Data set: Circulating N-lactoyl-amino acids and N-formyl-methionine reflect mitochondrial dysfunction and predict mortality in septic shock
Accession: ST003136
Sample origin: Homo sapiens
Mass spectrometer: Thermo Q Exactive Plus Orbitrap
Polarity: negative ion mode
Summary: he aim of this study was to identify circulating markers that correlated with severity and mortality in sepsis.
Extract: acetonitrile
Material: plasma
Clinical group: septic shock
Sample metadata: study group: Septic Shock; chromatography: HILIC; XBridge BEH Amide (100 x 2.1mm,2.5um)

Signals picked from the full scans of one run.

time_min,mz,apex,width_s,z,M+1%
3.71,275.095,8.1e5,6,-,-
3.71,172.062,7.7e5,6,-,-
3.71,143.035,7.4e5,5,-,-
3.71,327.072,7.4e5,6,1,13
3.71,221.111,6.9e5,4,-,-
3.71,449.113,6.7e5,6,-,-
3.71,105.053,6.0e5,5,-,-
3.71,106.981,5.6e5,5,-,-
3.71,125.991,5.5e5,5,-,-
3.71,129.036,5.4e5,6,-,-
3.71,252.063,5.2e5,5,-,-
3.71,152.002,4.8e5,5,-,-
3.71,157.087,4.6e5,7,-,-
3.71,196.048,4.6e5,8,-,-
3.71,337.168,4.6e5,6,2,41
3.71,129.056,4.5e5,25,-,-
3.71,224.052,4.4e5,5,-,-
3.71,145.014,4.3e5,6,-,-
3.71,88.004,3.1e5,17,-,-
3.71,245.139,3.0e5,9,-,-
3.71,85.030,2.4e5,22,-,-
3.71,247.155,2.4e5,7,-,-
3.71,77.016,2.3e5,18,-,-
3.71,327.021,2.2e5,5,-,-
3.71,274.098,1.8e5,5,-,-
3.71,278.113,1.8e5,6,-,-
3.71,460.271,1.7e5,6,-,-
3.71,217.086,1.7e5,6,-,-
3.71,299.187,1.6e5,7,-,-
3.71,130.051,1.4e5,14,-,-
3.71,122.976,1.4e5,17,-,-
3.71,277.096,1.3e5,13,-,-
3.71,208.062,1.3e5,16,-,-
3.71,182.028,1.3e5,5,-,-
3.71,134.013,1.3e5,7,-,-
3.71,112.015,9.3e4,32,-,-
3.71,145.087,9.2e4,7,-,-
3.71,649.324,7.8e4,7,-,-
3.71,118.970,7.6e4,27,-,-
3.73,204.070,9.2e5,6,-,-
3.73,144.030,5.5e5,6,-,-
3.73,251.129,5.3e5,6,1,17
3.73,159.030,4.7e5,6,-,-
3.73,182.950,3.8e5,8,-,-
3.73,202.109,2.8e5,5,-,-
3.73,158.046,2.2e5,7,-,-
3.73,249.061,2.2e5,6,-,-
3.73,184.947,2.1e5,7,-,-
3.73,229.089,1.9e5,5,-,-
3.73,338.174,1.8e5,6,-,-
3.73,295.051,1.3e5,12,-,-
3.73,323.134,1.2e5,10,-,-
3.73,311.223,1.2e5,5,-,-
3.73,297.048,1.1e5,8,-,-
3.73,111.045,1.0e5,6,-,-
3.73,152.023,8.7e4,7,-,-
3.73,329.234,6.3e4,5,-,-
3.73,285.171,5.5e4,21,-,-
3.75,167.046,1.0e6,11,1,9
3.75,195.811,9.4e5,7,-,-
3.75,115.040,8.1e5,8,-,-
3.75,253.083,7.4e5,6,-,-
3.75,199.805,7.1e5,9,-,-
3.75,187.061,5.9e5,7,-,-
3.75,247.100,4.7e5,6,-,-
3.75,142.051,4.4e5,8,-,-
3.75,207.014,3.1e5,13,-,-
3.75,330.919,2.7e5,6,-,-
3.75,284.991,2.6e5,6,-,-
3.75,267.035,2.3e5,6,-,-
3.75,259.130,1.9e5,7,-,-
3.75,197.068,1.9e5,8,-,-
3.75,276.978,1.8e5,13,-,-
3.75,116.973,1.7e5,56,-,-
3.75,112.040,1.5e5,10,-,-
3.75,257.130,1.4e5,12,-,-
3.75,303.012,1.4e5,11,-,-
3.75,361.151,1.3e5,14,-,-
3.75,240.065,1.2e5,6,-,-
3.75,256.237,1.2e5,29,-,-
3.75,265.083,1.1e5,5,-,-
3.75,248.024,1.0e5,6,-,-
3.75,327.218,9.3e4,6,-,-
3.75,281.140,8.1e4,5,-,-
3.75,171.103,8.0e4,23,-,-
3.75,271.626,7.5e4,11,-,-
3.75,118.041,5.8e4,28,-,-
3.77,239.040,5.4e5,5,-,-
3.77,266.104,5.2e5,6,-,-
3.77,260.096,4.9e5,8,-,-
3.77,335.162,3.4e5,11,-,-
3.77,647.309,2.9e5,8,1,37
3.77,321.156,2.4e5,7,-,-
3.77,107.050,2.1e5,9,-,-
3.77,590.301,1.9e5,5,-,-
3.77,128.047,1.8e5,6,-,-
3.77,312.909,1.6e5,8,-,-
3.77,255.114,1.6e5,12,-,-
3.77,359.135,1.4e5,11,-,-
3.77,513.164,1.3e5,11,-,-
3.77,236.093,1.0e5,5,-,-
3.77,781.814,1.0e5,5,-,-
3.77,269.078,9.5e4,7,-,-
3.77,206.018,8.6e4,8,-,-
3.77,489.152,6.4e4,10,-,-
3.79,500.279,1.0e6,5,1,30
3.79,208.935,9.6e5,7,-,-
3.79,233.084,8.4e5,8,-,-
3.79,230.023,8.2e5,5,-,-
3.79,303.135,4.9e5,8,-,-
3.79,243.160,3.6e5,7,-,-
3.79,210.932,3.3e5,7,-,-
3.79,150.056,2.9e5,7,-,-
3.79,137.987,2.6e5,10,-,-
3.79,283.069,2.4e5,5,-,-
3.79,149.097,2.3e5,5,-,-
3.79,397.165,2.3e5,5,-,-
3.79,232.088,2.2e5,7,-,-
3.79,232.020,2.1e5,6,-,-
3.79,236.103,2.0e5,8,-,-
3.79,479.229,1.9e5,6,-,-
3.79,303.002,1.9e5,6,-,-
3.79,163.007,1.8e5,13,-,-
3.79,375.007,1.8e5,6,-,-
3.79,391.209,1.7e5,8,-,-
3.79,319.130,1.7e5,8,-,-
3.79,343.995,1.6e5,12,-,-
3.79,259.013,1.6e5,7,-,-
3.79,345.156,1.5e5,6,-,-
3.79,135.066,1.4e5,8,-,-
3.79,96.960,1.4e5,14,-,-
3.79,371.138,1.2e5,13,-,-
3.79,631.241,1.2e5,5,-,-
3.79,522.260,1.2e5,6,-,-
3.79,209.934,1.1e5,5,-,-
3.79,389.112,8.2e4,7,-,-
3.79,129.092,8.0e4,21,-,-
3.79,361.224,7.9e4,5,-,-
3.79,325.202,7.8e4,7,-,-
3.79,314.151,7.2e4,18,-,-
3.79,110.036,5.4e4,21,-,-
3.81,96.922,9.6e5,13,-,-
3.81,135.895,7.1e5,11,-,-
3.81,137.024,5.5e5,6,-,-
3.81,315.042,4.9e5,13,-,-
3.81,204.088,4.2e5,5,-,-
3.81,597.365,3.9e5,6,1,36
3.81,194.906,3.9e5,6,-,-
3.81,136.040,3.9e5,6,-,-
3.81,168.042,3.6e5,7,-,-
3.81,277.145,3.4e5,6,-,-
3.81,151.040,3.3e5,12,-,-
3.81,132.900,3.1e5,10,-,-
3.81,130.087,2.9e5,8,-,-
3.81,137.892,2.2e5,10,-,-
3.81,219.078,2.0e5,5,-,-
3.81,214.109,1.8e5,5,-,-
3.81,653.283,1.8e5,8,1,34
3.81,381.098,1.6e5,5,-,-
3.81,173.093,1.6e5,7,-,-
3.81,233.022,1.4e5,7,-,-
3.81,759.289,1.3e5,8,-,-
3.81,371.105,1.3e5,28,-,-
3.81,320.102,1.2e5,6,-,-
3.81,473.276,1.0e5,6,-,-
3.81,169.834,9.1e4,23,-,-
3.81,200.986,9.0e4,12,-,-
3.81,117.929,8.3e4,9,-,-
3.81,167.837,7.8e4,16,-,-
3.81,316.130,7.3e4,13,-,-
3.81,148.041,7.2e4,17,-,-
3.81,173.057,6.5e4,11,-,-
3.81,196.061,5.8e4,11,-,-
3.83,482.230,7.7e5,6,1,29
3.83,96.970,7.6e5,22,-,-
3.83,116.929,6.9e5,8,-,-
3.83,175.025,6.3e5,10,-,-
3.83,113.024,5.0e5,16,-,-
3.83,152.884,4.6e5,18,-,-
3.83,201.027,4.3e5,11,1,17
3.83,220.971,4.0e5,10,-,-
3.83,268.801,4.0e5,16,-,-
3.83,357.083,3.3e5,8,-,-
3.83,115.015,3.0e5,12,-,-
3.83,158.021,2.8e5,11,-,-
3.83,162.843,2.6e5,11,-,-
3.83,164.840,2.3e5,11,-,-
3.83,448.162,2.1e5,5,-,-
3.83,623.344,1.8e5,5,-,-
3.83,154.881,1.6e5,16,-,-
3.83,160.936,1.6e5,5,-,-
3.83,343.140,1.5e5,6,-,-
3.83,227.104,1.5e5,6,-,-
3.83,212.840,1.5e5,15,-,-
3.83,100.023,1.5e5,5,-,-
3.83,222.968,1.5e5,11,-,-
3.83,393.060,1.4e5,6,-,-
3.83,166.984,1.4e5,13,-,-
3.83,220.061,1.3e5,5,-,-
3.83,255.124,1.3e5,6,-,-
3.83,242.044,1.3e5,11,-,-
3.83,399.196,1.3e5,6,-,-
3.83,311.161,1.3e5,6,-,-
3.83,344.049,1.3e5,5,-,-
3.83,183.016,1.1e5,6,-,-
3.83,233.155,1.1e5,6,-,-
3.83,166.836,9.5e4,10,-,-
3.83,518.206,9.3e4,5,-,-
3.83,309.652,9.2e4,5,-,-
3.83,123.045,9.1e4,6,-,-
3.83,144.013,8.9e4,5,-,-
3.83,282.778,8.0e4,12,-,-
3.83,286.772,7.7e4,14,-,-
3.83,239.166,7.4e4,5,-,-
3.83,226.817,7.1e4,11,-,-
3.83,275.036,7.0e4,14,-,-
3.83,199.171,6.8e4,48,-,-
3.83,132.946,6.2e4,7,-,-
3.83,111.009,5.3e4,14,-,-
3.83,635.272,5.3e4,6,-,-
3.85,181.072,9.0e5,7,-,-
3.85,251.095,7.1e5,5,-,-
3.85,224.028,6.3e5,10,-,-
3.85,121.051,5.7e5,7,-,-
3.85,84.951,4.7e5,23,-,-
3.85,150.887,4.7e5,17,-,-
3.85,193.035,4.7e5,5,-,-
3.85,355.068,3.3e5,6,-,-
3.85,98.967,2.9e5,21,-,-
3.85,229.049,2.8e5,7,-,-
3.85,210.843,2.7e5,15,-,-
3.85,182.013,2.2e5,5,-,-
3.85,296.063,2.1e5,6,-,-
3.85,208.845,2.0e5,15,-,-
3.85,297.171,1.7e5,7,-,-
3.85,231.045,1.7e5,7,-,-
3.85,303.050,1.5e5,5,-,-
3.85,250.098,1.5e5,6,-,-
3.85,216.051,1.4e5,6,-,-
3.85,319.998,1.3e5,5,-,-
3.85,235.069,1.2e5,6,-,-
3.85,140.913,1.2e5,10,-,-
3.85,284.775,1.2e5,16,-,-
3.85,389.138,1.1e5,13,-,-
3.85,354.165,1.0e5,19,-,-
3.85,279.099,1.0e5,5,-,-
3.85,243.099,9.9e4,5,-,-
3.85,226.023,9.7e4,7,-,-
3.85,379.141,9.2e4,10,-,-
3.85,142.910,8.4e4,10,-,-
3.85,248.065,7.8e4,18,-,-
3.85,219.037,7.7e4,6,-,-
3.85,173.046,7.0e4,10,-,-
3.85,201.008,6.9e4,7,-,-
3.85,278.975,6.1e4,13,-,-
3.87,157.027,7.5e5,7,-,-
3.87,159.103,7.2e5,5,-,-
3.87,332.154,5.2e5,6,-,-
3.87,509.276,4.4e5,6,1,34
3.87,147.047,3.3e5,9,-,-
3.87,199.098,3.2e5,16,-,-
3.87,215.104,3.2e5,6,-,-
3.87,267.074,2.8e5,9,-,-
3.87,270.798,2.7e5,16,-,-
3.87,159.024,2.5e5,9,-,-
3.87,266.804,2.3e5,16,-,-
3.87,235.074,2.2e5,12,-,-
3.87,165.031,2.0e5,6,-,-
3.87,476.183,2.0e5,17,-,-
3.87,545.252,1.9e5,5,-,-
3.87,511.292,1.9e5,5,-,-
3.87,213.017,1.4e5,7,-,-
3.87,259.076,1.4e5,12,-,-
3.87,285.146,1.1e5,5,-,-
3.87,186.077,1.1e5,10,-,-
3.87,272.795,8.7e4,14,-,-
3.87,146.051,8.6e4,5,-,-
3.87,237.072,8.3e4,5,-,-
3.87,328.757,8.2e4,14,-,-
3.87,170.833,7.4e4,15,-,-
3.87,303.101,6.6e4,6,-,-
3.87,134.047,6.0e4,17,-,-
3.89,225.113,5.0e5,6,-,-
3.89,283.155,1.2e5,9,-,-
3.89,273.171,1.2e5,9,-,-
3.89,295.121,5.3e4,5,-,-
3.91,825.840,2.9e5,9,1,24
3.91,220.065,1.7e5,6,-,-
3.91,298.166,1.5e5,8,-,-
3.91,173.004,1.5e5,12,-,-
3.91,516.191,1.3e5,6,-,-
3.91,317.115,1.1e5,6,-,-
3.91,285.207,9.1e4,6,-,-
3.91,166.051,8.9e4,8,-,-
3.91,189.041,6.1e4,11,-,-
3.91,175.001,5.6e4,10,-,-
3.93,261.088,6.8e5,6,1,16
3.93,233.103,3.1e5,8,-,-
3.93,225.063,1.1e5,5,-,-
3.93,213.052,9.3e4,5,-,-
3.93,159.066,9.0e4,8,-,-
3.93,161.082,8.4e4,9,-,-
3.93,189.113,6.3e4,5,-,-
3.93,210.077,6.1e4,5,-,-
3.93,315.182,5.4e4,8,-,-
3.95,99.046,1.0e6,6,-,-
3.95,129.019,8.8e5,9,1,6
3.95,184.062,2.2e5,8,-,-
3.95,181.124,2.1e5,6,-,-
3.95,259.101,2.1e5,6,-,-
3.95,269.051,1.9e5,8,-,-
3.95,269.140,1.8e5,10,-,-
3.95,357.123,1.8e5,9,-,-
3.95,325.081,1.6e5,8,-,-
3.95,83.050,1.1e5,6,-,-
3.95,326.760,1.1e5,14,-,-
3.95,166.087,1.1e5,8,-,-
3.95,426.171,7.8e4,5,-,-
3.95,191.073,7.4e4,8,-,-
3.95,136.077,6.8e4,10,-,-
3.95,170.057,6.5e4,6,-,-
3.95,324.763,5.8e4,11,-,-
3.95,679.907,5.1e4,6,-,-
3.97,377.093,7.6e5,5,1,16
3.97,172.098,3.3e5,5,-,-
3.97,98.949,2.1e5,30,-,-
3.97,236.057,1.5e5,6,-,-
3.97,273.092,1.5e5,20,-,-
3.97,321.146,1.4e5,8,-,-
3.97,375.964,1.1e5,6,-,-
3.97,567.318,9.7e4,5,-,-
3.97,118.918,6.9e4,10,-,-
3.97,90.986,6.1e4,9,-,-
3.97,368.118,6.0e4,5,-,-
3.99,330.138,5.8e5,9,1,14
3.99,119.947,1.8e5,17,-,-
3.99,228.028,1.3e5,7,-,-
3.99,119.017,1.1e5,23,-,-
3.99,223.040,7.9e4,5,-,-
3.99,232.976,7.5e4,6,-,-
3.99,583.313,6.1e4,11,-,-
4.01,230.997,6.7e5,7,-,-
4.01,245.115,1.5e5,6,-,-
4.01,627.953,1.3e5,6,-,-
4.01,629.950,1.3e5,6,-,-
4.01,127.001,8.3e4,12,-,-
4.01,121.944,6.9e4,12,-,-
4.01,687.925,6.3e4,5,-,-
4.01,631.241,5.8e4,5,-,-
4.03,187.073,3.4e5,7,-,-
4.03,175.098,3.0e5,6,-,-
4.03,271.155,2.1e5,9,-,-
4.03,685.927,2.0e5,6,-,-
4.03,182.032,1.7e5,11,-,-
4.03,148.044,1.5e5,6,-,-
4.03,376.958,1.2e5,5,-,-
4.03,215.068,1.2e5,11,-,-
4.03,174.023,9.4e4,5,-,-
4.03,109.041,7.9e4,26,-,-
4.05,239.059,6.0e5,6,-,-
4.05,539.250,4.0e5,6,1,31
4.05,282.990,3.9e5,7,-,-
4.05,231.068,2.8e5,7,-,-
4.05,144.067,2.1e5,9,-,-
4.05,241.057,2.0e5,5,-,-
4.05,263.081,1.9e5,5,-,-
4.05,204.080,1.8e5,5,-,-
4.05,259.013,1.6e5,9,-,-
4.05,285.086,1.4e5,6,-,-
4.05,378.956,1.1e5,7,-,-
4.05,334.974,8.3e4,5,-,-
4.05,283.119,6.4e4,7,-,-
4.05,534.344,5.9e4,5,-,-
4.05,265.077,5.8e4,6,-,-
4.07,165.019,8.4e5,6,-,-
4.07,116.051,5.5e5,6,-,-
4.07,451.137,5.3e5,8,1,28
4.07,288.986,5.1e5,6,-,-
4.07,443.156,4.8e5,6,-,-
4.07,119.035,4.2e5,46,-,-
4.07,270.976,4.2e5,6,-,-
4.07,487.113,3.5e5,5,-,-
4.07,286.074,3.5e5,3,-,-
4.07,319.000,3.2e5,7,-,-
4.07,327.652,2.7e5,5,-,-
4.07,333.192,2.4e5,6,-,-
4.07,219.068,2.3e5,5,-,-
4.07,283.130,1.8e5,5,-,-
4.07,308.078,1.7e5,5,-,-
4.07,220.065,1.6e5,6,-,-
4.07,235.045,1.4e5,9,-,-
4.07,231.077,1.2e5,5,-,-
4.07,387.133,1.1e5,5,-,-
4.07,225.150,1.1e5,5,-,-
4.09,196.048,8.6e5,6,-,-
4.09,171.027,8.1e5,12,-,-
4.09,216.981,7.9e5,6,-,-
4.09,277.015,6.4e5,6,-,-
4.09,105.047,5.6e5,6,-,-
4.09,147.030,4.3e5,9,-,-
